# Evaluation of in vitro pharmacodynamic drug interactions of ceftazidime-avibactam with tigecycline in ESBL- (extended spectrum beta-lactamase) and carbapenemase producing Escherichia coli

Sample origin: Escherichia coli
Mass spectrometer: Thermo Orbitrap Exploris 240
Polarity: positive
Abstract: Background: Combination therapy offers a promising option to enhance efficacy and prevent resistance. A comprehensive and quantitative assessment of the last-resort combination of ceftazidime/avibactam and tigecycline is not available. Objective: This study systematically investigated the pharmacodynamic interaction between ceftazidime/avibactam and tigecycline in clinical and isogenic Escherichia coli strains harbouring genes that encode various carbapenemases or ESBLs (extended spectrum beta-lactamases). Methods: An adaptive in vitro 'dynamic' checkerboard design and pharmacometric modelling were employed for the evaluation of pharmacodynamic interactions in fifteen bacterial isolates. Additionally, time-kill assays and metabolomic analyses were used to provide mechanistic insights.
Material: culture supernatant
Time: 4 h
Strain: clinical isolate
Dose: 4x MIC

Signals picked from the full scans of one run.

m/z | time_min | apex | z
73.084 | 3.69 | 9.5e5 | -
270.181 | 3.70 | 1.6e6 | -
185.165 | 3.73 | 6.1e6 | 1
332.331 | 3.73 | 5.7e6 | 1
72.079 | 3.73 | 4.1e6 | -
459.260 | 3.73 | 3.9e6 | 1
213.160 | 3.73 | 3.8e6 | 1
439.291 | 3.73 | 3.3e6 | -
342.249 | 3.73 | 3.1e6 | -
304.300 | 3.73 | 2.6e6 | 1
211.144 | 3.73 | 2.0e6 | -
236.116 | 3.73 | 1.5e6 | -
395.237 | 3.73 | 1.3e6 | -
562.380 | 3.73 | 1.1e6 | 1
461.333 | 3.73 | 1.0e6 | -
120.080 | 3.73 | 9.8e5 | -
548.365 | 3.73 | 9.8e5 | 1
114.066 | 3.73 | 9.3e5 | -
565.342 | 3.73 | 7.1e5 | -
487.312 | 3.73 | 5.8e5 | -
67.548 | 3.73 | 5.4e5 | -
271.189 | 3.75 | 3.9e6 | -
112.087 | 3.75 | 3.8e6 | -
228.417 | 3.75 | 8.6e5 | -
522.337 | 3.75 | 6.1e5 | -
231.220 | 3.76 | 1.4e6 | 1
493.229 | 3.78 | 1.9e6 | -
461.242 | 3.80 | 3.5e6 | 1
639.419 | 3.80 | 1.1e6 | -
723.391 | 3.80 | 1.1e6 | -
556.333 | 3.80 | 5.6e5 | -
560.328 | 3.80 | 5.4e5 | -
200.128 | 3.81 | 9.5e5 | -
86.095 | 3.83 | 1.1e6 | -
221.092 | 3.84 | 4.3e6 | 1
221.103 | 3.84 | 8.0e5 | -
259.129 | 3.84 | 6.6e5 | -
209.128 | 3.84 | 6.2e5 | -
385.244 | 3.86 | 3.0e6 | 1
555.386 | 3.86 | 5.8e5 | -
